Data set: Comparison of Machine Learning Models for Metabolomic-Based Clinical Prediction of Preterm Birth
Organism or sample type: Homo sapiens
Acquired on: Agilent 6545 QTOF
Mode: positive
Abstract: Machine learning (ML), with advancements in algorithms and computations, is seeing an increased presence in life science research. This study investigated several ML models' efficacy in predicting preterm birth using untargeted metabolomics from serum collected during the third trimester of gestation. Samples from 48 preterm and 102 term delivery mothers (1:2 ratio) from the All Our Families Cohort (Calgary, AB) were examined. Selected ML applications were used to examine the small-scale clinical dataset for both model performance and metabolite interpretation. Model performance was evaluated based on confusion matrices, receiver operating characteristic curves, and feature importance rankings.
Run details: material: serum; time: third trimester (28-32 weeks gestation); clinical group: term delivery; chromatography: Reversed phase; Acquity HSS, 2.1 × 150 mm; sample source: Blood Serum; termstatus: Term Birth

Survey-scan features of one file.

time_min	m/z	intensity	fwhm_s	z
3.57	138.091	4.3e2	4	-
3.57	261.064	2.6e3	4	1
3.57	210.044	1.8e3	4	-
3.57	193.045	1.3e3	4	-
3.57	321.062	1.1e3	3	-
3.57	215.076	1.1e3	2	-
3.57	457.140	7.8e2	2	-
3.57	106.027	7.6e2	3	-
3.57	319.075	5.1e2	2	-
3.57	262.125	4.8e2	3	-
3.57	641.122	4.3e2	2	-
3.57	314.043	4.1e2	1	-
3.57	201.034	4.0e2	4	-
3.57	187.062	4.0e2	2	-
3.57	631.167	3.9e2	1	-
3.58	432.209	2.3e3	6	1
3.58	479.123	2.0e3	2	1
3.58	96.520	1.9e3	4	-
3.58	379.133	1.2e3	2	-
3.58	85.012	9.6e2	3	-
3.58	448.240	9.2e2	6	-
3.58	95.049	7.6e2	4	-
3.58	56.964	5.9e2	6	-
3.58	473.105	5.8e2	2	-
3.58	315.052	5.4e2	2	-
3.58	391.127	5.0e2	3	-
3.58	260.011	4.7e2	3	-
3.58	131.070	4.6e2	2	-
3.58	412.055	3.9e2	2	-
3.58	131.036	2.6e3	4	-
3.58	285.119	7.7e2	2	-
3.58	195.149	6.8e2	3	-
3.58	335.158	5.3e2	7	-
3.58	243.021	4.7e2	7	-
3.59	187.096	1.6e3	4	-
3.59	97.991	1.0e3	4	-
3.59	582.297	9.5e2	3	-
3.59	148.112	7.3e2	3	-
3.59	126.593	5.5e2	4	-
3.59	103.590	1.5e3	4	-
3.59	56.049	7.3e2	4	-
3.59	180.063	5.8e2	5	-
3.59	273.157	4.9e2	3	-
3.60	200.128	1.5e3	3	-
3.60	184.169	1.1e3	4	-
3.60	410.227	9.7e2	6	-
3.60	165.138	7.5e2	3	-
3.60	128.106	4.5e2	3	-
3.60	259.114	4.3e2	16	-
3.60	182.080	2.1e3	4	-
3.60	319.162	2.0e3	10	1
3.60	418.229	2.0e3	6	1
3.60	545.293	2.0e3	5	1
3.60	245.099	1.2e3	8	-
3.60	543.284	1.2e3	4	-
3.60	168.100	8.1e2	5	-
3.60	211.057	4.7e2	3	-
3.60	268.116	4.0e2	6	-
3.61	154.084	2.0e3	3	-
3.62	225.073	1.6e3	4	-
3.62	132.102	1.3e3	4	-
3.62	617.314	1.0e3	6	1
3.62	243.120	9.5e2	4	-
3.62	158.118	8.6e2	4	-
3.62	345.151	4.8e2	7	-
3.62	219.110	2.2e3	3	-
3.62	259.151	1.1e3	3	-
3.63	216.123	7.4e2	3	-
3.63	374.204	4.2e2	2	-
3.63	478.251	1.5e3	5	1
3.63	515.282	5.2e2	2	-
3.64	217.103	2.1e3	3	-
3.64	275.136	8.7e2	9	-
3.64	189.123	1.0e3	3	-
3.64	118.122	9.9e2	217	-
3.64	177.051	5.3e2	11	-
3.65	437.224	8.3e2	3	-
3.65	316.211	4.7e2	3	-
3.65	556.309	4.6e2	3	-
3.65	215.089	1.7e3	3	-
3.65	161.058	5.4e2	4	-
3.65	190.084	4.3e2	3	-
3.67	249.157	1.6e3	3	-
3.67	227.175	1.4e3	2	-
3.67	413.215	1.4e3	5	-
3.67	171.099	1.1e3	4	-
3.67	117.549	8.8e2	4	-
3.68	97.036	1.8e3	3	-
3.68	198.044	1.2e3	4	-
3.68	219.083	1.1e3	3	-
3.68	234.110	1.9e3	3	-
3.68	253.104	1.4e3	5	-
3.68	198.083	6.3e2	4	-
3.68	253.155	4.1e2	5	-
3.69	213.073	6.3e2	10	-
3.69	194.079	4.0e2	7	-
3.70	255.170	2.6e3	3	-
3.70	303.141	1.5e3	6	-
3.70	184.097	7.5e2	3	-
3.70	272.185	6.7e2	3	-
3.70	172.097	5.2e2	3	-
3.70	158.096	4.0e2	5	-
3.70	344.157	1.1e3	3	-
3.71	287.160	8.9e2	6	-
3.71	263.081	4.6e2	4	-
3.71	238.104	6.2e2	4	-
3.72	217.099	9.9e2	2	-
3.72	300.201	8.2e2	3	-
3.72	283.172	8.0e2	3	-
3.72	112.076	7.4e2	4	-
3.72	161.064	6.8e2	3	-
3.72	115.075	4.6e2	2	-
3.73	102.032	2.0e3	4	-
3.73	259.114	8.7e2	4	-
3.73	127.041	6.7e2	5	-
3.73	90.976	5.3e2	18	-
3.73	107.048	4.5e2	3	-
3.73	187.096	4.2e2	15	-
3.73	240.008	4.0e2	3	-
3.73	276.130	4.0e2	1	-
3.73	282.041	4.0e2	3	-
3.73	111.036	4.0e2	3	-
3.73	293.030	3.9e2	2	-
3.73	99.080	1.1e3	3	-
3.73	142.555	1.0e3	2	-
3.73	242.033	1.0e3	4	-
3.73	109.516	1.0e3	4	-
3.73	300.148	9.3e2	2	-
3.73	151.060	8.8e2	3	-
3.73	131.551	8.1e2	4	-
3.73	188.563	7.7e2	3	-
3.73	365.126	7.3e2	2	-
3.73	281.174	7.1e2	2	-
3.73	241.015	7.1e2	3	-
3.73	130.531	7.0e2	3	-
3.73	317.090	5.9e2	3	-
3.73	93.542	5.7e2	3	-
3.73	107.966	5.6e2	8	-
3.73	343.149	5.2e2	2	-
3.73	103.527	4.6e2	4	-
3.73	80.010	4.4e2	3	-
3.74	110.536	2.4e3	4	-
3.74	206.088	1.9e3	3	-
3.74	114.055	1.0e3	4	-
3.74	90.022	9.4e2	3	-
3.74	122.545	7.5e2	4	-
3.74	193.998	6.8e2	21	-
3.74	335.157	6.4e2	4	-
3.74	266.070	4.8e2	3	-
3.74	91.054	4.3e2	5	-
3.74	244.092	4.0e2	3	-
3.74	171.065	5.0e2	5	-
3.74	192.073	4.3e2	2	-
3.74	105.070	3.9e2	2	-
3.75	136.046	1.5e3	4	-
3.75	249.071	6.7e2	4	-
3.75	169.086	6.3e2	9	-
3.75	515.283	3.9e2	4	-
3.75	193.094	1.3e3	3	-
3.76	252.134	8.7e2	3	-
3.76	243.083	6.6e2	3	-
3.76	227.175	4.3e2	2	-
3.76	653.362	4.2e2	3	-
3.77	207.063	8.5e2	10	-
3.77	365.177	5.8e2	6	-
3.78	245.099	1.2e3	4	-
3.78	330.178	1.2e3	3	-
3.78	352.222	4.0e2	3	-
3.78	319.135	1.9e3	3	-
3.78	140.107	1.4e3	4	-
3.78	283.166	6.0e2	4	-
3.79	155.107	1.6e3	3	-
3.79	343.031	1.3e3	3	-
3.79	239.138	6.5e2	6	-
3.80	190.084	2.0e3	3	-
3.80	269.136	4.9e2	11	-
3.80	185.079	1.2e3	4	-
3.80	388.183	6.5e2	4	-
3.80	168.100	6.2e2	4	-
3.81	171.112	2.1e3	4	-
3.81	125.107	7.6e2	3	-
3.81	344.158	4.8e2	3	-
3.81	193.084	1.7e3	5	-
3.81	144.102	1.5e3	3	-
3.82	221.078	2.4e3	4	-
3.82	122.054	9.7e2	6	-
3.82	315.147	7.3e2	4	-
3.82	174.058	7.0e2	3	-
3.82	156.102	4.8e2	3	-
3.82	617.314	4.1e2	7	-
3.83	178.084	2.6e3	4	-
3.83	158.154	9.1e2	4	-
3.83	177.052	4.9e2	4	-
3.83	139.075	7.3e2	4	-
3.83	167.067	7.0e2	3	-
3.83	464.236	6.1e2	3	-
3.83	112.028	5.6e2	12	-
3.84	111.080	1.2e3	6	-
3.84	197.078	2.7e3	7	1
3.84	160.052	9.4e2	3	-
